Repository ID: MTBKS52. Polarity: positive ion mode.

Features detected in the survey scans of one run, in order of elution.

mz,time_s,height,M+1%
522.279,714,2.1e1,-
171.993,714,1.1e1,-
182.971,715,5.7e1,-
143.962,715,4.8e1,-
223.988,715,3.1e1,-
195.991,715,1.1e1,-
184.983,716,5.4e1,-
137.964,716,1.5e1,-
572.430,716,1.1e1,-
243.889,717,2.1e1,-
183.957,717,1.1e1,-
446.317,718,1.8e1,-
242.894,718,1.0e1,-
440.361,718,4.6e1,-
380.307,718,1.9e1,-
112.962,718,1.8e1,-
178.988,718,1.1e1,-
108.960,719,1.3e1,-
440.354,719,4.3e1,-
125.963,719,1.7e1,-
101.509,719,1.3e1,-
484.384,721,4.3e1,-
379.304,721,4.1e1,-
371.280,721,2.3e1,-
101.071,721,1.6e1,-
380.314,721,1.1e1,-
402.288,721,3.4e1,-
467.367,722,1.6e1,-
454.296,723,5.9e1,-
140.954,723,2.7e1,-
459.327,724,2.2e1,-
423.329,724,2.0e1,-
396.331,725,3.8e1,-
117.956,725,1.9e1,-
424.368,725,1.4e1,-
349.290,725,1.7e1,-
169.974,726,1.3e1,-
440.353,726,3.9e1,-
130.967,726,3.6e1,-
115.964,726,3.5e1,-
358.266,726,2.8e1,-
186.966,727,6.3e1,-
140.995,727,4.1e1,-
410.341,727,2.3e1,-
145.959,727,2.1e1,-
137.962,727,1.7e1,-
313.907,727,1.2e1,-
100.012,727,1.8e1,-
154.972,728,4.7e1,-
128.954,728,4.3e1,-
327.248,728,3.7e1,-
111.982,728,2.4e1,-
459.324,728,2.2e1,-
182.961,728,4.3e1,-
335.273,729,6.3e1,-
336.292,729,2.0e1,-
410.351,729,2.0e1,-
101.075,729,1.5e1,-
108.965,729,1.3e1,-
124.953,729,1.2e1,-
454.295,729,4.5e1,-
366.326,729,3.3e1,-
182.971,730,6.6e1,-
396.328,730,2.5e1,-
143.959,731,5.3e1,-
522.357,731,5.0e1,-
223.992,731,3.9e1,-
140.998,731,3.7e1,-
402.284,731,2.9e1,-
178.994,731,1.2e1,-
183.963,731,1.1e1,-
371.281,731,4.1e1,-
140.992,732,3.8e1,-
241.884,732,4.6e1,-
142.984,732,2.5e1,-
459.334,732,2.4e1,-
186.966,733,5.4e1,-
522.347,733,5.8e1,-
101.068,733,1.9e1,-
138.990,733,1.5e1,-
243.882,734,3.2e1,-
277.200,734,1.3e1,-
128.951,735,3.9e1,-
130.966,735,2.8e1,-
245.876,735,1.6e1,-
186.970,737,6.2e1,-
169.978,737,1.4e1,-
142.992,738,1.6e1,-
140.998,739,4.6e1,-
156.989,739,1.6e1,-
117.960,739,1.6e1,-
128.953,740,3.4e1,-
165.985,740,3.1e1,-
371.275,740,1.8e1,-
126.965,740,1.3e1,-
243.887,741,3.2e1,-
151.975,741,1.1e1,-
522.360,741,4.2e1,-
138.969,741,1.8e1,-
284.915,741,1.4e1,-
140.994,743,4.4e1,-
186.966,744,5.5e1,-
111.520,744,5.3e1,-
195.997,744,1.7e1,-
159.967,744,1.3e1,-
245.882,744,1.1e1,-
111.978,744,1.4e1,-
241.885,745,4.8e1,-
178.991,745,1.7e1,-
128.951,746,3.3e1,-
100.010,746,1.9e1,-
101.505,746,1.4e1,-
140.956,746,3.3e1,-
335.253,746,1.4e1,-
523.360,747,1.6e1,-
110.018,747,5.9e1,-
130.968,747,2.5e1,-
522.350,748,5.1e1,-
112.962,748,1.3e1,-
512.420,748,1.3e1,-
149.989,748,1.3e1,-
142.992,749,1.4e1,-
145.953,749,3.0e1,-
101.509,749,1.4e1,-
110.518,750,1.1e1,-
242.885,750,1.0e1,-
115.964,751,4.1e1,-
101.010,751,1.2e1,-
512.420,751,1.3e1,-
149.951,752,1.7e1,-
243.890,752,2.4e1,-
125.967,752,1.9e1,-
178.996,753,1.4e1,-
154.975,753,5.4e1,-
165.986,753,3.7e1,-
149.022,753,1.5e1,-
301.137,755,2.6e1,-
473.351,755,1.9e1,-
186.970,756,5.8e1,-
124.964,756,1.7e1,-
242.882,756,1.3e1,-
556.439,757,1.1e1,-
115.965,757,4.4e1,-
140.956,759,3.4e1,-
429.318,759,3.0e1,-
111.980,760,1.6e1,-
149.986,760,1.3e1,-
114.015,760,1.1e1,-
149.024,761,2.2e1,-
223.991,761,4.5e1,-
473.343,761,3.5e1,-
468.391,761,2.1e1,-
245.880,762,1.6e1,-
159.971,762,1.4e1,-
243.883,762,3.5e1,-
140.951,762,2.9e1,-
100.012,763,2.5e1,-
130.965,763,1.8e1,-
144.986,763,1.3e1,-
165.984,764,4.2e1,-
125.972,764,1.9e1,-
140.958,764,4.1e1,-
117.958,764,2.6e1,-
151.975,764,1.4e1,-
142.964,765,1.8e1,-
110.976,765,1.1e1,-
140.997,765,4.3e1,-
101.071,766,2.2e1,-
154.969,766,5.0e1,-
223.989,766,4.5e1,-
142.989,767,2.5e1,-
274.866,767,1.2e1,-
145.953,767,2.7e1,-
110.518,767,1.1e1,-
125.967,768,2.2e1,-
284.915,768,1.5e1,-
429.311,769,4.4e1,-
144.983,769,2.3e1,-
178.993,769,1.2e1,-
138.968,770,2.1e1,-
256.913,770,1.5e1,-
126.967,770,1.6e1,-
124.955,770,1.5e1,-
407.323,770,1.0e1,-
274.860,771,1.4e1,-
385.294,771,3.7e1,-
141.991,771,2.7e1,-
137.966,771,2.1e1,-
282.903,772,1.1e1,-
113.963,773,6.1e1,-
195.991,773,1.8e1,-
337.267,774,3.5e1,-
101.072,775,2.1e1,-
108.963,775,2.0e1,-
186.971,775,5.3e1,-
114.016,776,1.0e1,-
113.015,776,3.4e1,-
149.985,776,1.9e1,-
385.287,777,3.8e1,-
112.962,777,1.9e1,-
223.987,777,5.0e1,-
337.271,777,4.1e1,-
117.962,777,1.6e1,-
363.314,778,1.5e1,-
100.957,778,1.2e1,-
113.966,778,5.7e1,-
111.979,778,1.7e1,-
140.955,779,3.3e1,-
100.013,780,2.6e1,-
473.333,780,1.8e1,-
165.985,781,4.3e1,-
341.269,781,3.5e1,-
158.962,781,6.0e1,-
145.951,781,2.9e1,-
137.961,781,1.8e1,-
126.974,781,1.0e1,-
337.275,782,3.0e1,-
100.010,782,1.9e1,-
195.995,782,1.8e1,-
243.884,783,2.5e1,-
224.987,783,1.5e1,-
245.872,783,1.7e1,-
101.505,783,1.4e1,-
111.973,783,1.1e1,-
284.909,784,1.4e1,-
142.993,784,2.0e1,-
113.965,785,5.9e1,-
473.325,786,1.3e1,-
242.883,786,1.1e1,-
124.960,786,1.7e1,-
130.967,786,1.4e1,-
186.979,787,5.0e1,-
243.887,787,3.5e1,-
145.955,787,3.0e1,-
113.017,787,3.3e1,-
282.906,787,1.6e1,-
195.994,788,2.1e1,-
182.962,788,6.1e1,-
117.956,789,1.3e1,-
158.962,789,5.3e1,-
223.991,789,4.9e1,-
125.965,789,1.6e1,-
100.014,789,1.5e1,-
256.921,789,1.5e1,-
108.964,789,1.5e1,-
531.388,789,1.4e1,-
186.975,790,5.2e1,-
158.966,790,4.4e1,-
274.863,790,1.2e1,-
178.988,791,1.8e1,-
140.958,792,3.9e1,-
115.965,792,3.7e1,-
159.969,792,1.1e1,-
115.968,793,3.4e1,-
124.956,793,1.2e1,-
111.979,794,1.9e1,-
245.884,794,1.6e1,-
112.517,794,4.3e1,10
144.985,794,1.7e1,-
153.968,794,1.7e1,-
142.989,795,2.6e1,-
163.989,795,1.1e1,-
165.986,795,4.2e1,-
195.990,795,1.9e1,-
258.896,795,1.8e1,-
149.993,796,1.5e1,-
108.019,796,1.4e1,-
223.986,796,5.2e1,-
313.905,796,1.4e1,-
112.962,797,1.4e1,-
482.404,797,1.1e1,-
291.887,797,1.1e1,-
153.959,797,1.5e1,-
101.510,797,1.1e1,-
125.963,799,1.6e1,-
526.431,799,1.1e1,-
101.070,800,2.5e1,-
112.519,800,3.3e1,-
284.912,800,1.9e1,-
110.517,800,1.2e1,-
241.884,801,5.3e1,-
117.964,801,1.5e1,-
195.991,801,1.8e1,-
101.008,801,1.3e1,-
141.957,802,6.5e1,-
158.965,802,4.6e1,-
354.934,802,1.2e1,-
100.957,802,1.2e1,-
137.967,802,2.4e1,-
126.972,802,1.3e1,-
114.018,803,1.0e1,-
100.012,803,2.3e1,-
138.973,804,2.2e1,-
140.994,804,6.1e1,-
142.993,804,2.9e1,-
282.907,804,1.4e1,-
178.989,805,1.8e1,-
108.965,805,1.5e1,-
244.884,805,1.2e1,-
140.954,806,3.3e1,-
112.515,807,4.0e1,-
183.967,807,2.6e1,-
117.962,807,1.5e1,-
158.961,808,5.2e1,-
113.014,809,4.2e1,-
195.996,809,2.3e1,-
165.985,810,3.8e1,-
142.987,810,2.7e1,-
108.962,810,1.4e1,-
130.966,810,1.3e1,-
145.959,810,2.7e1,-
114.015,810,1.2e1,-
242.882,810,1.2e1,-
144.982,811,2.4e1,-
124.954,811,1.1e1,-
447.250,811,2.3e1,-
156.993,811,1.4e1,-
101.969,812,1.1e1,-
126.965,812,1.0e1,-
138.971,812,2.1e1,-
195.991,812,2.1e1,-
539.183,813,2.5e1,-
166.981,813,1.6e1,-
137.964,814,2.0e1,-
578.177,814,1.9e1,-
128.953,814,1.9e1,-
159.967,814,1.1e1,-
145.954,815,3.4e1,-
100.012,815,2.4e1,-
271.088,815,1.1e1,-
140.993,815,6.4e1,-
115.965,815,4.5e1,-
254.912,815,1.0e1,-
101.070,816,2.2e1,-
224.985,816,1.6e1,-
124.958,816,1.4e1,-
272.869,816,1.0e1,-
113.965,816,4.8e1,-
114.011,816,1.2e1,-
447.250,817,3.8e1,-
140.957,818,2.2e1,-
137.968,818,1.9e1,-
125.965,819,2.1e1,-
476.418,819,1.1e1,-
505.248,820,6.1e1,-
114.016,820,1.6e1,-
465.261,820,5.0e1,-
539.196,820,3.7e1,-
100.010,821,2.0e1,-
224.992,821,1.8e1,-
183.966,821,1.5e1,-
271.086,821,1.1e1,-
115.962,821,3.4e1,-
142.991,821,2.6e1,-
536.194,821,1.1e1,-
241.883,822,3.8e1,-
537.182,822,2.0e1,-
124.961,822,1.3e1,-
224.986,823,1.7e1,-
302.971,823,1.6e1,-
399.300,823,1.5e1,-
154.970,824,5.3e1,-
158.961,824,4.1e1,-
165.987,825,4.5e1,-
447.246,825,3.3e1,-
156.980,825,1.3e1,-
145.957,825,3.3e1,-
312.254,825,2.6e1,-
101.073,825,2.4e1,-
144.981,826,1.7e1,-
270.093,826,1.7e1,-
101.506,826,1.5e1,-
524.374,826,1.3e1,-
539.197,826,3.1e1,-
284.909,827,1.8e1,-
128.954,827,1.4e1,-
111.977,827,1.1e1,-
466.440,827,1.1e1,-
113.963,828,4.6e1,-
115.964,828,4.5e1,-
113.015,828,4.0e1,-
137.964,828,2.5e1,-
100.011,828,2.1e1,-
464.424,828,1.5e1,-
424.378,828,1.2e1,-
282.905,829,1.6e1,-
313.906,829,1.3e1,-
138.972,830,1.9e1,-
224.994,830,2.0e1,-
101.509,830,1.2e1,-
145.954,831,3.2e1,-
140.953,831,2.5e1,-
578.181,831,1.6e1,-
448.258,831,1.3e1,-
101.008,831,1.3e1,-
186.982,831,4.6e1,-
483.266,832,1.8e1,-
399.312,832,1.6e1,-
241.885,832,4.3e1,-
312.264,832,2.9e1,-
